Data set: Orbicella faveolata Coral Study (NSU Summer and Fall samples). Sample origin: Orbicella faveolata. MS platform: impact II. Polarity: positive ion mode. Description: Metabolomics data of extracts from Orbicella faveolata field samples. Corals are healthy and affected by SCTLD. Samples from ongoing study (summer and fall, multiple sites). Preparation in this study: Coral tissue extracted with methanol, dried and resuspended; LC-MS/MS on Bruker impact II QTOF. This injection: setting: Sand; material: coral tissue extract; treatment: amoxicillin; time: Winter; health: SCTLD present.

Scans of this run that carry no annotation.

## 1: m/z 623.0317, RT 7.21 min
[
623.0298	100%
540.0069	74%
393.9702	45%
477.9909	39%
475.9928	33%
558.0167	29%
455.9877	23%
331.9535	23%
413.9778	23%
351.9615	21%
]

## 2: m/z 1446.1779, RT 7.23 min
[
1446.1797	100%
1440.5118	10%
1439.8400	10%
1440.1754	8%
1439.5052	8%
1441.1766	7%
]

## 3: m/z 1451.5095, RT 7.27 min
[
1451.5107	100%
1447.5156	12%
1447.1818	12%
1445.8422	11%
1446.1748	11%
1445.1704	11%
1445.5028	10%
1447.8521	9%
1446.5089	8%
1448.1804	7%
]

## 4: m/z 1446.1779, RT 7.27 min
[
1446.1782	100%
1440.1769	11%
1439.8438	9%
1440.5123	8%
1440.8429	8%
1439.5111	6%
1441.1737	6%
1436.8503	5%
136.0756	3%
]

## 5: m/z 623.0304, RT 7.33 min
[
623.0296	100%
540.0061	69%
477.9892	44%
393.9696	39%
455.9870	27%
331.9535	26%
558.0179	25%
475.9948	24%
413.9766	19%
289.9431	18%
]

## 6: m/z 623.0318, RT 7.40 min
[
623.0305	100%
540.0067	72%
393.9685	45%
477.9891	44%
475.9915	32%
331.9539	31%
558.0170	31%
413.9777	26%
455.9873	25%
415.9718	24%
]

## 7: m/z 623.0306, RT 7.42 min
[
623.0297	100%
540.0063	75%
393.9707	42%
477.9881	42%
455.9864	29%
558.0137	27%
475.9923	26%
413.9762	25%
331.9532	25%
351.9578	19%
]

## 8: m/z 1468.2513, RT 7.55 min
[
1468.2500	100%
301.1507	18%
244.1284	18%
1393.5422	9%
1394.2063	9%
1393.8820	8%
1465.1804	8%
1465.8402	7%
1465.5154	6%
136.0750	6%
]

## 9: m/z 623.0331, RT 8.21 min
[
623.0314	100%
540.0055	74%
393.9702	40%
477.9885	40%
475.9925	32%
331.9543	30%
558.0160	26%
455.9872	25%
413.9765	21%
415.9716	21%
]

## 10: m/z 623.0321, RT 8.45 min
[
623.0305	100%
540.0063	73%
477.9899	42%
393.9690	36%
455.9884	35%
475.9939	32%
558.0184	26%
413.9750	25%
331.9546	25%
289.9434	22%
]

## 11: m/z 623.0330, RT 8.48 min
[
623.0297	100%
540.0056	74%
393.9701	44%
477.9888	38%
475.9933	34%
455.9864	30%
331.9525	28%
558.0152	27%
413.9758	26%
289.9421	21%
]

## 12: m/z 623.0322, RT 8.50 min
[
623.0306	100%
540.0059	79%
477.9880	41%
393.9702	41%
331.9523	32%
455.9877	29%
475.9922	28%
558.0176	26%
415.9709	25%
351.9604	21%
]

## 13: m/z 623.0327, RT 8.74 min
[
623.0306	100%
540.0054	70%
477.9881	40%
475.9942	36%
393.9694	36%
331.9529	27%
558.0157	23%
351.9599	23%
455.9857	23%
413.9772	19%
]

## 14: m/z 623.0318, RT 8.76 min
[
623.0320	100%
540.0052	75%
477.9899	43%
393.9698	37%
475.9949	31%
455.9885	30%
558.0154	28%
331.9525	27%
413.9767	26%
351.9581	21%
]

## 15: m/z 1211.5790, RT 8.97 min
[
1211.5809	100%
474.1873	20%
380.1817	12%
1207.9061	9%
277.1176	9%
1208.2469	7%
282.1808	7%
249.1222	5%
390.2009	4%
]

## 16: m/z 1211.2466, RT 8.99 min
[
1211.2465	100%
474.1870	26%
1207.5736	16%
1207.9102	14%
277.1183	13%
1207.2419	13%
380.1825	12%
390.2017	9%
282.1801	8%
1208.2439	8%
]

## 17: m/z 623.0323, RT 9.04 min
[
623.0325	100%
540.0065	78%
393.9707	44%
477.9890	37%
475.9930	33%
331.9525	29%
558.0166	28%
455.9883	26%
413.9758	22%
415.9704	18%
]

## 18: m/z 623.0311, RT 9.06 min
[
623.0319	100%
540.0079	78%
477.9907	49%
475.9940	33%
393.9700	32%
413.9763	32%
331.9546	28%
558.0155	24%
455.9879	23%
289.9432	19%
]

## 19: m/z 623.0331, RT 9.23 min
[
623.0293	100%
540.0071	75%
477.9918	40%
393.9715	39%
475.9939	29%
455.9865	28%
413.9760	28%
331.9557	27%
415.9722	26%
558.0173	25%
]

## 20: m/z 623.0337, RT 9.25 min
[
623.0311	100%
540.0049	70%
477.9887	43%
393.9705	31%
475.9937	30%
331.9533	22%
415.9699	20%
558.0148	19%
455.9872	18%
351.9577	18%
]

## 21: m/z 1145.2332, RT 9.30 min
[
1145.2319	100%
474.1874	59%
277.1179	30%
475.1920	18%
249.1228	14%
390.2021	13%
1108.5565	12%
380.1819	12%
616.2972	9%
377.1334	8%
]

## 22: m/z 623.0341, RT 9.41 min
[
623.0307	100%
540.0064	79%
477.9900	42%
393.9698	33%
331.9521	30%
475.9936	29%
558.0179	28%
413.9774	24%
455.9870	23%
415.9729	22%
]

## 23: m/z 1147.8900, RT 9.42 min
[
474.1870	100%
1145.2329	88%
1145.5685	87%
1144.8994	86%
1147.8861	55%
1144.5642	47%
1145.9011	46%
277.1183	43%
380.1816	28%
475.1904	28%
]

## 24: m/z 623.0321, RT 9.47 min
[
623.0300	100%
540.0049	83%
393.9698	49%
477.9889	48%
475.9938	38%
558.0172	31%
455.9859	30%
331.9542	28%
413.9774	27%
289.9435	19%
]

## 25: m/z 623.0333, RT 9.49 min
[
623.0305	100%
540.0070	68%
393.9711	37%
477.9903	35%
475.9933	25%
455.9892	25%
331.9533	23%
413.9770	21%
558.0175	20%
415.9751	16%
]

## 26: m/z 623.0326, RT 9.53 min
[
623.0314	100%
540.0061	88%
477.9887	54%
393.9704	44%
558.0159	32%
455.9883	31%
475.9954	30%
331.9535	29%
413.9776	25%
289.9422	23%
]

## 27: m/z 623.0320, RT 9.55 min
[
623.0307	100%
540.0052	72%
477.9887	42%
393.9700	37%
475.9927	31%
455.9879	28%
413.9767	27%
558.0159	22%
331.9544	22%
415.9712	19%
]

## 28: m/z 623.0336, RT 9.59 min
[
623.0297	100%
540.0060	77%
393.9699	43%
475.9916	34%
477.9887	33%
455.9900	32%
413.9745	28%
558.0161	27%
331.9524	27%
415.9718	21%
]

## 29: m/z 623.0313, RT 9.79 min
[
623.0300	100%
540.0051	71%
477.9893	43%
393.9686	35%
413.9772	30%
558.0181	28%
475.9935	28%
331.9541	27%
455.9868	27%
415.9714	20%
]

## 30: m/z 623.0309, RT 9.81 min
[
623.0319	100%
540.0051	82%
393.9708	45%
477.9906	36%
331.9531	33%
558.0167	30%
455.9880	29%
475.9941	29%
413.9780	25%
289.9430	20%
]

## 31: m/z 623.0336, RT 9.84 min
[
623.0323	100%
540.0060	72%
393.9698	35%
477.9896	33%
475.9939	29%
558.0156	24%
331.9540	23%
455.9867	23%
413.9780	20%
289.9428	18%
]

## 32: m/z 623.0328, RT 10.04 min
[
623.0296	100%
540.0060	70%
393.9717	35%
477.9880	34%
475.9937	29%
558.0170	25%
455.9867	25%
413.9763	23%
331.9543	23%
351.9598	19%
]

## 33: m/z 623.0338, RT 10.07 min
[
623.0312	100%
540.0065	74%
477.9905	38%
393.9709	38%
415.9722	26%
331.9540	25%
413.9781	25%
455.9877	24%
558.0170	24%
475.9940	21%
]

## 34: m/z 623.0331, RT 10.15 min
[
623.0329	100%
540.0061	81%
477.9886	44%
393.9704	35%
558.0182	32%
475.9948	30%
413.9767	27%
455.9863	25%
415.9722	24%
331.9533	21%
]

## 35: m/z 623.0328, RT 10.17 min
[
623.0299	100%
540.0057	61%
477.9891	35%
393.9695	34%
475.9916	27%
558.0166	25%
415.9748	21%
455.9863	20%
289.9417	18%
413.9755	18%
]

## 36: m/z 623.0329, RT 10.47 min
[
623.0318	100%
540.0063	93%
477.9907	60%
393.9706	54%
475.9924	40%
413.9768	33%
331.9545	33%
455.9868	32%
558.0168	31%
415.9727	23%
]

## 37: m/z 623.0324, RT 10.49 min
[
623.0312	100%
540.0063	67%
393.9698	40%
477.9875	38%
475.9909	31%
558.0161	29%
331.9538	29%
455.9877	24%
415.9737	23%
413.9779	21%
]

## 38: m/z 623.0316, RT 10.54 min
[
623.0304	100%
540.0051	69%
477.9896	41%
393.9700	41%
331.9535	36%
475.9932	32%
455.9876	29%
413.9763	26%
558.0189	26%
289.9432	25%
]

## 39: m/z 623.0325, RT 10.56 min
[
623.0298	100%
540.0057	82%
393.9701	37%
477.9892	37%
475.9933	32%
558.0159	30%
455.9888	26%
413.9750	24%
331.9534	23%
415.9703	21%
]

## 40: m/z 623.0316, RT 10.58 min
[
623.0308	100%
540.0050	69%
477.9909	41%
393.9705	36%
475.9933	27%
331.9532	26%
413.9761	24%
558.0174	22%
455.9865	22%
415.9709	20%
]

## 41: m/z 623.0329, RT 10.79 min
[
623.0323	100%
540.0060	75%
477.9873	50%
393.9706	42%
558.0161	32%
455.9868	29%
475.9953	25%
331.9545	25%
413.9791	24%
351.9610	21%
]

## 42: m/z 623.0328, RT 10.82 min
[
623.0322	100%
540.0068	83%
477.9889	39%
393.9701	33%
475.9934	29%
413.9763	27%
558.0164	24%
331.9532	21%
351.9601	20%
455.9870	19%
]

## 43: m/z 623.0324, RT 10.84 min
[
623.0316	100%
540.0073	72%
477.9896	40%
393.9715	40%
475.9923	29%
455.9894	26%
558.0181	25%
331.9533	25%
413.9781	24%
415.9715	17%
]

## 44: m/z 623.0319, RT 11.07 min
[
623.0300	100%
540.0048	70%
393.9695	35%
477.9884	32%
455.9877	25%
475.9950	23%
558.0139	22%
413.9773	22%
331.9538	20%
415.9715	17%
]

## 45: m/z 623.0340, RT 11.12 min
[
623.0295	100%
540.0053	62%
477.9898	36%
393.9704	36%
475.9933	26%
455.9885	22%
413.9774	22%
558.0159	22%
331.9528	19%
415.9743	18%
]

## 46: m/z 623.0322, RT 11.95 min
[
623.0318	100%
540.0086	75%
393.9706	52%
477.9907	47%
475.9966	36%
455.9880	33%
558.0190	31%
331.9553	30%
351.9605	28%
415.9715	26%
]

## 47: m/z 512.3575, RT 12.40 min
[
104.1070	100%
512.3576	57%
132.1022	24%
105.1092	7%
86.0969	4%
]

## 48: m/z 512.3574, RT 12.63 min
[
104.1072	100%
512.3578	55%
132.1020	17%
119.0854	8%
105.1109	4%
]

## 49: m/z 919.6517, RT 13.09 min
[
482.3598	100%
104.1069	44%
483.3629	27%
184.0734	4%
484.3656	4%
105.1108	3%
]

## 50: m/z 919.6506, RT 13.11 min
[
482.3596	100%
104.1071	47%
483.3632	24%
484.3669	4%
184.0735	4%
105.1103	3%
]

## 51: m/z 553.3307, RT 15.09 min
[
553.3297	100%
211.1477	38%
121.1011	32%
369.3360	28%
157.1003	27%
119.0853	26%
105.0695	26%
237.1630	25%
121.0647	24%
143.0854	23%
]

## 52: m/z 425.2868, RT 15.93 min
[
85.0286	100%
425.2863	29%
144.1000	5%
]

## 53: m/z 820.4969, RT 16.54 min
[
184.0730	100%
277.1794	84%
820.4950	34%
137.0593	26%
249.1844	20%
278.1824	13%
802.4831	13%
231.1739	12%
617.4772	11%
341.3043	9%
]

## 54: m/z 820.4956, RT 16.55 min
[
184.0733	100%
277.1795	83%
820.4929	39%
137.0596	27%
249.1850	19%
278.1830	15%
802.4841	13%
231.1733	11%
617.4761	11%
341.3054	10%
]

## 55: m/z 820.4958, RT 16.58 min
[
184.0728	100%
277.1796	75%
820.4948	33%
137.0599	21%
249.1850	17%
278.1832	14%
802.4836	13%
231.1736	11%
341.3046	10%
617.4763	10%
]

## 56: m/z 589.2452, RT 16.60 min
[
589.2430	100%
533.2552	37%
587.2270	17%
529.2226	14%
485.2324	12%
530.2286	10%
505.2192	8%
]

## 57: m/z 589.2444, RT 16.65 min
[
589.2443	100%
529.2226	14%
533.2552	13%
530.2291	11%
587.2293	10%
485.2335	9%
486.2374	3%
]

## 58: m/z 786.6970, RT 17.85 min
[
344.3510	100%
184.0732	50%
345.3546	21%
74.0602	12%
784.5801	7%
185.0765	3%
]

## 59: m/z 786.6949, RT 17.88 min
[
344.3517	100%
184.0731	60%
345.3554	21%
74.0602	11%
784.5842	8%
185.0766	5%
346.3576	2%
86.0968	2%
]

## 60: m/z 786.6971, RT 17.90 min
[
344.3523	100%
184.0731	73%
345.3557	22%
74.0603	12%
784.5823	10%
185.0759	5%
86.0973	4%
124.9997	3%
346.3587	2%
]

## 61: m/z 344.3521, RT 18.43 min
[
344.3512	100%
74.0604	22%
]

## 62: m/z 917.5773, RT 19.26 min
[
917.5764	100%
639.2809	25%
579.2600	24%
580.2642	15%
565.2452	12%
607.2531	10%
552.2706	9%
640.2856	9%
184.0729	6%
503.2452	6%
]

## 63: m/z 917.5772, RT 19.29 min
[
917.5767	100%
579.2601	27%
639.2813	22%
580.2667	12%
607.2540	12%
565.2444	11%
640.2825	8%
552.2729	8%
885.5531	6%
184.0737	5%
]

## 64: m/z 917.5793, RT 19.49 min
[
917.5774	100%
579.2603	27%
639.2817	25%
580.2654	14%
607.2549	12%
565.2430	11%
640.2847	9%
552.2723	9%
885.5515	7%
503.2450	6%
]

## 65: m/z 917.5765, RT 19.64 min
[
917.5781	100%
579.2599	30%
639.2809	26%
580.2656	16%
607.2541	13%
565.2454	12%
640.2857	9%
552.2730	9%
503.2438	7%
885.5508	7%
]

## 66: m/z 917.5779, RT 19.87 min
[
917.5756	100%
579.2599	29%
639.2813	25%
607.2560	13%
580.2640	13%
565.2444	12%
552.2741	11%
640.2849	9%
885.5498	6%
503.2448	6%
]

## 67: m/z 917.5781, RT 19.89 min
[
917.5770	100%
579.2603	27%
639.2806	23%
580.2657	16%
607.2554	13%
565.2448	12%
552.2741	9%
640.2852	9%
885.5509	7%
503.2441	6%
]

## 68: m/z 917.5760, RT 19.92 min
[
917.5765	100%
579.2601	24%
639.2816	24%
607.2548	13%
580.2654	13%
565.2452	13%
552.2729	11%
640.2841	8%
503.2460	6%
885.5493	6%
]

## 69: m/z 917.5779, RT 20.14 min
[
917.5769	100%
579.2600	28%
639.2814	25%
580.2645	14%
607.2547	14%
565.2444	13%
552.2728	11%
640.2852	10%
503.2444	7%
885.5500	6%
]

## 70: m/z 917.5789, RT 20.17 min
[
917.5754	100%
579.2603	29%
639.2809	27%
580.2643	16%
607.2546	14%
565.2436	13%
552.2729	11%
640.2836	10%
503.2433	8%
885.5510	7%
]

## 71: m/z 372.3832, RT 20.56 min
[
372.3819	100%
74.0602	20%
]

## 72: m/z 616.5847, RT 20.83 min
[
616.5800	100%
105.0691	5%
]

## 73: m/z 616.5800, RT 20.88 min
[
616.5792	100%
105.0697	5%
]

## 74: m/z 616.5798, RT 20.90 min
[
616.5789	100%
105.0694	5%
]

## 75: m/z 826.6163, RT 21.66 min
[
826.6144	100%
104.1071	75%
184.0728	47%
132.1012	20%
86.0961	5%
]

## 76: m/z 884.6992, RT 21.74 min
[
884.6945	100%
591.2594	80%
104.1069	48%
609.2700	34%
531.2397	21%
559.2327	17%
132.1013	16%
549.2489	13%
608.2610	11%
869.5536	8%
]

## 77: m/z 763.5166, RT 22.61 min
[
101.0711	100%
184.0731	91%
761.6094	4%
760.6064	4%
102.0741	4%
86.0964	4%
124.9995	3%
104.1070	3%
236.1487	2%
]

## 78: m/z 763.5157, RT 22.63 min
[
101.0708	100%
184.0728	70%
102.0737	5%
760.6013	3%
761.6061	3%
86.0967	3%
104.1067	3%
236.1478	3%
125.0001	3%
]

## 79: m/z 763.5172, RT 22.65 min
[
101.0708	100%
184.0728	65%
102.0741	5%
761.6010	4%
760.6013	3%
86.0964	3%
125.0001	2%
104.1071	2%
763.5148	2%
236.1496	2%
]

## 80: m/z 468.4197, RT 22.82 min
[
468.4207	100%
97.1015	13%
83.0860	10%
81.0710	4%
]

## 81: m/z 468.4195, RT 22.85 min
[
468.4200	100%
97.1013	11%
83.0862	8%
81.0701	6%
]

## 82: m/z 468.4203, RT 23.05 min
[
468.4197	100%
97.1015	11%
83.0860	9%
81.0702	5%
95.0859	2%
]

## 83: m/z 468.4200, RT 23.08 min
[
468.4197	100%
97.1011	11%
83.0857	8%
81.0710	5%
]

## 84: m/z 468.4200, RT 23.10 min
[
468.4192	100%
97.1014	11%
83.0856	9%
81.0706	4%
]

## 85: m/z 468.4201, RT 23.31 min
[
468.4181	100%
97.1011	11%
83.0856	11%
81.0703	5%
]

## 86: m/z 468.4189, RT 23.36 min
[
468.4200	100%
97.1015	12%
83.0854	10%
81.0696	6%
121.1013	4%
]

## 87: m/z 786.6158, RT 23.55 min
[
184.0730	100%
786.6172	24%
276.2686	17%
784.5840	9%
766.6178	8%
185.0766	8%
236.1488	5%
767.6190	4%
522.3804	4%
86.0967	4%
]

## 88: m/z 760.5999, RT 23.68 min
[
184.0728	100%
760.6016	36%
522.3792	11%
236.1488	11%
758.5667	6%
185.0764	6%
474.3790	5%
523.3826	4%
124.9999	3%
86.0969	3%
]

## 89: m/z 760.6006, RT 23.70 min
[
184.0729	100%
760.6016	26%
236.1484	10%
522.3779	8%
185.0760	6%
758.5673	5%
86.0967	4%
474.3787	4%
124.9993	3%
523.3824	3%
]

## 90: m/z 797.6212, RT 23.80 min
[
184.0730	100%
185.0763	10%
794.6001	8%
795.6050	7%
797.6223	5%
86.0967	4%
124.9999	4%
186.0775	3%
]

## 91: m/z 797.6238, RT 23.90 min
[
184.0729	100%
185.0768	10%
794.6006	8%
795.6058	7%
797.6224	5%
86.0967	4%
124.9997	3%
186.0783	3%
]

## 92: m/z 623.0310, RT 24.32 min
[
623.0317	100%
540.0053	72%
393.9711	36%
477.9904	36%
558.0155	30%
455.9883	29%
475.9933	27%
331.9537	24%
413.9761	22%
415.9733	20%
]

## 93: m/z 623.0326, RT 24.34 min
[
623.0319	100%
540.0057	75%
393.9701	40%
477.9891	36%
558.0154	27%
475.9944	27%
413.9754	24%
455.9865	23%
415.9723	21%
331.9531	19%
]

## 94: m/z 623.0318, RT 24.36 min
[
623.0306	100%
540.0068	72%
393.9703	45%
477.9898	37%
475.9950	31%
558.0174	27%
455.9897	26%
331.9536	22%
413.9775	19%
351.9610	17%
]

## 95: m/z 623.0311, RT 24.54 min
[
623.0308	100%
540.0060	71%
477.9900	44%
393.9709	40%
475.9945	33%
558.0175	30%
413.9771	28%
331.9528	27%
455.9873	26%
289.9434	18%
]

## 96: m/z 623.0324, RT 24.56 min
[
623.0318	100%
540.0071	84%
477.9899	46%
393.9710	45%
475.9940	33%
455.9866	32%
331.9532	27%
558.0167	27%
413.9774	26%
415.9722	23%
]

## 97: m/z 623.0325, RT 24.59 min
[
623.0313	100%
540.0079	68%
477.9898	46%
393.9711	38%
455.9879	29%
413.9778	27%
475.9928	27%
558.0173	26%
415.9731	25%
331.9538	23%
]

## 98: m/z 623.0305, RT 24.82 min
[
623.0308	100%
540.0070	79%
477.9896	44%
393.9706	43%
475.9935	34%
331.9525	32%
558.0156	29%
455.9871	27%
413.9770	22%
415.9702	21%
]

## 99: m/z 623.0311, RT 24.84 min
[
623.0320	100%
540.0081	97%
393.9704	55%
477.9905	51%
475.9939	37%
455.9877	36%
331.9540	32%
558.0185	31%
413.9775	29%
415.9734	23%
]

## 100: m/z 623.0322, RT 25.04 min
[
623.0313	100%
540.0081	89%
477.9901	59%
393.9713	46%
475.9944	43%
558.0165	35%
455.9862	35%
413.9790	30%
289.9434	23%
415.9739	22%
]

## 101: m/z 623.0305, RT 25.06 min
[
623.0321	100%
540.0074	81%
393.9703	55%
477.9891	39%
475.9936	33%
558.0184	29%
331.9547	28%
413.9790	26%
455.9882	24%
269.9370	22%
]

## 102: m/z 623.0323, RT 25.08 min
[
623.0323	100%
540.0077	92%
477.9900	59%
393.9723	59%
455.9869	51%
558.0171	46%
475.9946	46%
331.9547	43%
413.9782	34%
415.9752	32%
]

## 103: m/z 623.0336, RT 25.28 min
[
623.0318	100%
540.0063	97%
477.9915	53%
393.9720	49%
558.0153	47%
475.9929	45%
331.9525	41%
455.9860	40%
413.9763	37%
415.9725	32%
]

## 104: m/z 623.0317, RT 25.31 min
[
623.0319	100%
540.0050	92%
477.9891	47%
393.9704	35%
475.9931	30%
413.9762	28%
455.9862	24%
558.0147	22%
331.9540	22%
289.9417	17%
]

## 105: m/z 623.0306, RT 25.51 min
[
623.0327	100%
540.0073	68%
477.9918	42%
393.9714	27%
331.9541	26%
475.9953	23%
415.9727	20%
413.9792	19%
455.9880	19%
558.0175	18%
]
